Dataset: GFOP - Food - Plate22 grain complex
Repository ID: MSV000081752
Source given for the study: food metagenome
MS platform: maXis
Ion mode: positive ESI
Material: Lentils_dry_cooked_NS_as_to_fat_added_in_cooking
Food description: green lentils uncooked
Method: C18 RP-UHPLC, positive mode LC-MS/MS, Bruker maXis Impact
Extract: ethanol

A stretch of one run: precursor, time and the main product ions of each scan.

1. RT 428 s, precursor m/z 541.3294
146.9817=100.00%
339.2902=83.30%
485.2635=70.70%
340.2932=12.84%
86.0977=12.38%
539.3228=12.38%
486.2682=8.83%
361.2748=5.80%
164.9911=4.80%
184.0731=4.44%
372.6928=4.39%

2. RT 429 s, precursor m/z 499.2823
459.2499=100.00%
184.0728=54.83%
339.2888=44.48%
475.2130=14.70%
460.2527=14.16%
441.2386=11.32%
195.0036=10.88%
104.1074=7.71%
120.9651=7.18%
496.3405=5.79%
340.2907=5.31%
476.2184=5.31%
379.2822=5.06%
124.9980=4.81%
185.0757=4.33%
308.9406=3.98%
140.0688=3.79%
497.3436=3.23%

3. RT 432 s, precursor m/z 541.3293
485.2639=100.00%
104.1076=33.33%
339.2893=18.46%
486.2688=18.08%
146.9818=14.10%
504.3467=5.40%
541.3304=5.07%
475.2114=4.59%
184.0734=3.85%
86.0975=3.83%
505.3464=3.50%
340.2927=3.36%
511.7894=2.82%
240.0981=2.75%
539.3186=2.47%
441.2394=2.27%
504.2799=2.08%
512.2947=2.01%

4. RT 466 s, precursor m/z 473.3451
473.3448=100.00%
184.0718=13.64%

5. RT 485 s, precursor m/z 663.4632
663.4644=100.00%
184.0734=46.85%
520.4111=2.22%

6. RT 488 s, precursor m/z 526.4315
133.0870=100.00%
89.0594=71.68%
177.1144=51.32%
283.1728=39.82%
327.2006=38.94%
184.0707=35.40%

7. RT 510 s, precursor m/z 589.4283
589.4281=100.00%
411.3618=71.39%
587.5458=22.24%
412.3654=17.20%
413.3712=5.28%
503.3167=5.22%

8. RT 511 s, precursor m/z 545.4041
545.4000=100.00%
184.0757=6.32%
543.3661=5.31%

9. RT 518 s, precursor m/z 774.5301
184.0737=100.00%
633.5105=51.56%
337.2724=32.40%
279.2315=26.03%
353.2665=23.51%
615.5002=21.18%
146.9818=18.14%
634.5048=17.57%
597.4899=10.63%
185.0764=10.52%
338.2787=9.94%
603.5349=8.54%
616.4932=8.47%
721.4734=7.89%
774.5308=7.24%
263.2393=6.67%
575.5076=6.46%
635.5164=5.12%

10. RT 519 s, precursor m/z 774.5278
184.0731=100.00%
633.5084=31.67%
337.2730=20.34%
279.2321=17.83%
353.2650=16.48%
615.4992=15.67%
146.9814=14.90%
634.5119=12.10%
597.4828=10.93%
721.4764=10.10%
185.0770=9.47%
616.5076=9.14%
613.4810=8.27%
774.5287=7.35%
603.5301=7.19%
340.2888=6.82%
617.5040=5.22%
575.5054=5.09%

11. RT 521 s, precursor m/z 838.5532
655.4896=100.00%
184.0735=64.11%
838.5556=60.30%
780.5509=48.51%
656.4926=46.00%
779.4866=44.68%
780.4876=32.23%
575.5046=25.59%
146.9818=23.44%
781.5481=21.46%
721.4806=21.02%
576.5016=12.29%
657.4962=10.75%
86.0965=8.23%
722.4820=8.07%
782.5605=7.68%
597.4875=7.41%
653.4705=6.64%

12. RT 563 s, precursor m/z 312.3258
312.3253=100.00%
88.0765=10.38%

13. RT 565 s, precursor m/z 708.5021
708.5024=100.00%
482.3069=1.21%
184.0711=0.66%

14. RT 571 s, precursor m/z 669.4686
669.4697=100.00%
335.2186=11.97%
391.2435=5.69%
667.4552=3.84%
575.4965=3.10%
576.5098=2.72%

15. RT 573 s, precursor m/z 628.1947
355.0690=100.00%
299.0609=46.09%
285.0093=43.97%
223.0638=41.28%
359.0265=29.03%
225.0433=28.47%
356.0718=27.32%
357.0656=19.93%
371.1017=13.84%
361.0296=12.95%
372.1007=11.28%
281.0534=11.22%
300.0616=10.83%
286.0060=10.45%
266.9977=10.38%
297.0816=10.13%
287.0091=10.06%
224.0671=9.94%

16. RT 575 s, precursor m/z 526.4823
508.4734=100.00%
523.6015=60.35%
282.2777=58.64%
264.2668=31.35%
509.4762=29.20%
283.2799=20.45%
524.6115=18.46%
490.4641=13.43%
247.2416=13.16%
244.2280=12.90%
265.2710=9.91%
135.1185=8.76%
510.4756=6.87%
522.6083=6.03%
121.0990=5.09%
491.4653=5.04%
81.0707=4.93%
211.0530=4.93%

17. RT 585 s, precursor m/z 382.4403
382.4412=100.00%
184.0729=23.38%
264.2695=15.55%
124.9995=4.10%

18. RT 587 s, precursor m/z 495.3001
495.3005=100.00%
494.5648=25.24%
495.5709=10.42%
494.5012=1.10%

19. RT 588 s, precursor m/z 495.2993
495.3008=100.00%
184.0753=2.43%

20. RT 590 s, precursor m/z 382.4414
382.4414=100.00%
184.0737=18.98%
264.2707=13.29%
124.9978=3.56%
265.2749=2.41%
185.0755=2.03%
123.1146=1.80%

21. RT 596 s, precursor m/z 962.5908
962.5901=100.00%
683.3604=8.08%
681.3481=5.84%
684.3658=2.12%
682.3528=1.75%
799.5258=1.51%
337.2730=1.33%
335.2569=1.23%

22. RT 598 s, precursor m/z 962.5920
962.5898=100.00%
683.3593=7.47%
681.3446=5.74%
682.3474=4.26%
800.5258=2.95%
799.5268=2.47%
184.0720=2.40%
335.2580=1.56%
337.2673=1.47%
617.4612=1.29%
684.3708=1.15%

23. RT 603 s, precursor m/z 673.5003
673.5019=100.00%
337.2373=11.50%
533.4584=8.72%
575.5051=4.43%
393.2602=3.93%
534.4571=3.17%
671.4853=2.36%
338.2309=1.94%
576.4935=1.76%
573.4962=1.64%
313.2795=1.40%
359.0365=1.33%
363.0274=1.19%
184.0766=1.17%
361.0276=1.17%
137.1334=1.11%
245.2238=1.03%

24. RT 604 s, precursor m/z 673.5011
673.5026=100.00%
337.2343=8.75%
533.4556=7.07%
393.2608=3.63%
575.5046=2.84%
573.4858=2.25%
671.4868=2.23%
534.4548=1.97%
338.2394=1.81%
576.5067=1.54%
149.1331=1.16%
338.2771=0.85%

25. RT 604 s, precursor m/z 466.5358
466.5341=100.00%

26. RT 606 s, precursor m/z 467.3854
466.5340=100.00%
467.5399=26.73%
467.3876=10.92%

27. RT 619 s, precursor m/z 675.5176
675.5165=100.00%
575.5003=11.03%
395.2784=7.67%
339.2534=5.53%
576.5153=5.23%
673.4815=5.16%
337.2705=4.24%
396.2822=4.14%
338.2837=3.23%

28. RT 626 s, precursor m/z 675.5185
675.5187=100.00%
673.4974=11.93%
337.2393=10.17%
575.5010=9.55%
672.5187=4.06%

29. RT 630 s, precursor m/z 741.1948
184.0731=100.00%
299.0615=60.55%
359.0289=33.28%
597.4868=25.37%
239.0956=24.50%
149.0445=22.68%
415.0364=22.35%
167.0551=20.48%
281.0508=17.94%
300.0607=17.43%
355.0699=14.88%
225.0433=14.79%
598.4885=14.29%
344.9765=12.61%
360.0301=10.45%
301.0596=8.92%
341.0167=7.82%
429.0891=7.81%

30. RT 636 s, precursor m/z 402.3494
137.0595=100.00%
177.0911=78.47%
402.3498=61.38%
138.0663=41.75%
136.0522=30.13%
178.0940=13.78%
150.0660=13.40%
149.0953=13.32%
163.0739=10.96%
149.0566=7.06%
192.1136=5.09%
139.0721=4.67%
191.1006=4.67%
124.0538=3.98%
121.0648=3.89%
359.2924=3.51%

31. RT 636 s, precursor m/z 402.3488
137.0591=100.00%
177.0914=66.16%
402.3477=60.30%
138.0668=57.62%
136.0526=47.34%
163.0753=17.27%
150.0665=14.78%
108.0593=9.99%
178.0967=9.53%
149.0603=9.17%
121.0639=8.26%
139.0711=5.30%
97.1012=5.20%
151.0772=5.04%
149.0947=4.89%
123.0359=4.53%
205.1238=4.13%
191.1023=3.92%

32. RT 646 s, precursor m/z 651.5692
648.5532=100.00%
175.1087=46.95%
649.5594=46.53%
157.0965=17.87%
530.4924=17.82%
128.0705=17.77%
548.5030=16.08%
140.0718=14.23%
158.0808=14.15%
477.4785=13.01%
104.0709=11.88%
633.5510=11.65%
459.4602=8.30%
537.2754=8.30%
649.4578=7.92%
549.5121=7.82%
649.4960=7.73%
531.4979=7.54%

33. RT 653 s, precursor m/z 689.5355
689.5361=100.00%
353.2661=8.15%
547.4738=8.15%
351.2485=4.82%
687.5583=4.35%
548.4719=3.81%
686.4324=2.24%
354.2717=2.03%
407.2686=1.82%
561.4881=1.79%

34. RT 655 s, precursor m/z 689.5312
689.5363=100.00%
547.4722=8.91%
351.2518=7.53%
687.5649=5.97%
353.2585=4.37%
407.2769=4.09%
548.4681=4.07%
409.2928=2.04%
352.2549=1.93%
339.2913=1.89%
686.4401=1.56%

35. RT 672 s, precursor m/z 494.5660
494.5653=100.00%
492.5352=2.91%

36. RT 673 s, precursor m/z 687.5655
687.5644=100.00%
685.4323=8.69%
339.2916=1.93%
547.4831=1.68%
684.5563=1.63%
685.5547=1.61%

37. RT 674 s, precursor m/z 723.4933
184.0732=100.00%
148.9970=86.57%
723.4948=80.96%
597.4850=52.73%
575.5038=28.34%
598.4890=22.45%
721.4810=16.35%
601.5223=14.00%
576.4960=10.74%
595.4736=9.91%
720.5942=9.91%
685.4369=8.93%
467.2496=7.37%
443.2557=6.88%
615.4851=6.83%
599.4943=6.78%
263.2343=6.39%
602.5247=5.66%

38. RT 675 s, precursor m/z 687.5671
687.5680=100.00%
685.4311=29.22%
547.4775=6.64%
622.5756=4.68%
685.5712=4.51%

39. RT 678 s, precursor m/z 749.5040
184.0733=100.00%
148.9978=15.16%
749.5104=12.60%
623.5027=10.88%
747.6140=10.08%
624.5109=6.19%
185.0779=5.94%
746.6061=5.93%
575.5023=4.20%
601.5188=4.12%
747.4968=3.19%
602.5270=2.68%
621.4846=2.49%

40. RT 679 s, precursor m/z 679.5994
676.5857=100.00%
677.5892=48.07%
175.1076=31.05%
140.0706=18.42%
576.5350=16.11%
558.5272=11.45%
505.5006=9.92%
158.0812=9.84%
661.5917=9.72%
157.0983=9.50%
128.0699=8.27%
577.5400=8.26%
662.5935=7.73%
679.5953=5.07%
541.4998=4.78%
111.1173=4.09%
487.4897=3.93%
176.1111=3.07%

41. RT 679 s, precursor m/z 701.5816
701.5806=100.00%
575.5038=8.95%
576.5056=4.23%
313.2770=1.46%
239.2377=1.33%
616.5195=1.02%
263.2378=0.92%
183.0391=0.84%
577.5092=0.83%
617.5369=0.75%
573.4850=0.62%
699.4454=0.62%
95.0857=0.62%
574.4980=0.59%
636.5947=0.54%

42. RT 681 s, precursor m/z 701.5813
701.5801=100.00%
575.5049=8.55%
576.5045=3.38%
313.2727=1.22%
616.5232=1.15%
183.0395=0.96%
573.4894=0.80%
95.0855=0.54%
263.2341=0.52%

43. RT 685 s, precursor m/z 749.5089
184.0732=100.00%
148.9978=21.19%
749.5109=16.94%
623.5030=13.73%
746.6149=10.24%
185.0754=7.65%
624.5078=6.74%
575.5040=6.64%
601.5184=6.47%
747.6162=5.91%
747.4928=5.67%
746.4783=4.14%
602.5280=3.87%
576.5099=3.15%
124.9982=2.73%
167.0095=2.11%

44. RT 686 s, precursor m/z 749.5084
184.0731=100.00%
148.9980=23.66%
749.5098=16.65%
623.4988=14.73%
601.5193=8.65%
746.6017=8.63%
185.0759=6.44%
747.6094=6.44%
575.5026=6.24%
746.4794=4.84%
624.5113=4.77%
602.5209=3.58%
747.4906=3.17%
621.4791=2.63%
747.5436=2.28%
263.2391=2.24%
125.0010=2.12%

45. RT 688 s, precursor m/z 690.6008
690.6003=100.00%
688.5854=10.37%
687.5746=6.67%
574.5567=2.53%

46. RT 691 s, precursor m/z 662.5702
662.5679=100.00%
659.5232=20.19%
660.5327=11.36%
495.2568=6.54%

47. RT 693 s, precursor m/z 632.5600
632.5563=100.00%
630.5422=31.30%
629.5541=3.45%

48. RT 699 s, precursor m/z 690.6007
690.6005=100.00%
688.5828=11.90%
175.1065=6.18%
590.5472=5.91%
687.4305=3.85%
675.5891=3.39%
597.4814=3.01%

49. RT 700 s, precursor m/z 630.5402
630.5427=100.00%
630.4210=1.30%

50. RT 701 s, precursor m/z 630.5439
630.5442=100.00%
544.5010=0.52%

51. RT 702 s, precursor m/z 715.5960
715.5963=100.00%
573.4885=49.90%
574.4912=16.81%
575.4986=10.89%
184.0721=3.85%
239.2366=3.06%
576.4988=2.14%
121.0995=2.02%
712.4314=1.88%
304.2608=1.80%
95.0861=1.72%
619.4692=1.72%
81.0701=1.70%
147.1158=1.52%
135.1183=1.39%
314.2757=1.39%
109.0996=1.36%
597.4985=1.30%

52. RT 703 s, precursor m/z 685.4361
685.4348=100.00%
683.4225=1.09%

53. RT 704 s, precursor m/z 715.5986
715.5947=100.00%
573.4861=53.32%
574.4865=18.36%
575.4996=15.81%
184.0726=3.99%
304.2643=2.95%
335.2556=2.45%
313.2732=2.43%
261.2198=1.74%
576.5003=1.73%
239.2344=1.63%
120.9656=1.59%
121.1024=1.57%
282.2713=1.46%

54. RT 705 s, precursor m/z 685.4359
685.4360=100.00%
609.3974=0.55%

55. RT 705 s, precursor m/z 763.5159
101.0714=100.00%
164.0077=32.10%
621.4869=29.66%
599.5018=18.16%
719.4620=16.27%
120.9659=9.47%
763.5111=8.98%
622.4883=8.50%
600.5099=6.26%
720.4668=6.20%
102.0735=5.25%
98.0720=2.99%
439.2152=2.80%
575.4992=2.04%
623.4875=2.01%

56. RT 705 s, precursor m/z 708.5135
607.3914=100.00%
663.4536=90.14%
551.3293=86.33%
495.2665=64.45%
664.4565=44.68%
608.3953=43.55%
552.3322=40.31%
496.2698=25.54%
439.2020=10.56%
609.3940=10.47%
665.4589=9.37%
553.3377=6.09%
497.2768=3.32%
440.2090=3.16%
708.5101=2.52%
705.6149=2.23%
383.1407=2.06%

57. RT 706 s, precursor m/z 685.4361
685.4358=100.00%

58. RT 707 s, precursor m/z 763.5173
101.0714=100.00%
164.0082=15.80%
621.4852=15.11%
599.5040=10.64%
719.4626=10.64%
120.9666=6.80%
622.4897=6.41%
763.5081=6.17%
102.0735=4.70%
600.5060=3.98%
720.4678=3.77%

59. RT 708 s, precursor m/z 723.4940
685.4355=100.00%
686.4393=30.13%
551.3287=17.87%
607.3908=16.77%
495.2664=15.78%
663.4534=11.79%
552.3333=6.16%
608.3932=5.70%
664.4589=5.22%
687.4407=4.87%
148.9971=4.17%
496.2715=3.91%
723.4926=3.79%
597.4839=2.51%
439.2036=2.33%

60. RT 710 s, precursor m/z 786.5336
184.0724=100.00%
124.0870=78.86%
784.4873=36.40%
185.0762=19.62%
125.0829=15.76%
186.0787=12.43%
123.0885=11.90%
607.4009=11.61%
663.4538=10.11%
495.2685=8.29%
128.1061=7.43%
783.5781=6.13%
551.3299=5.73%
126.0786=5.24%
439.2141=4.39%
608.3947=3.98%
187.0844=3.82%
325.2107=3.62%
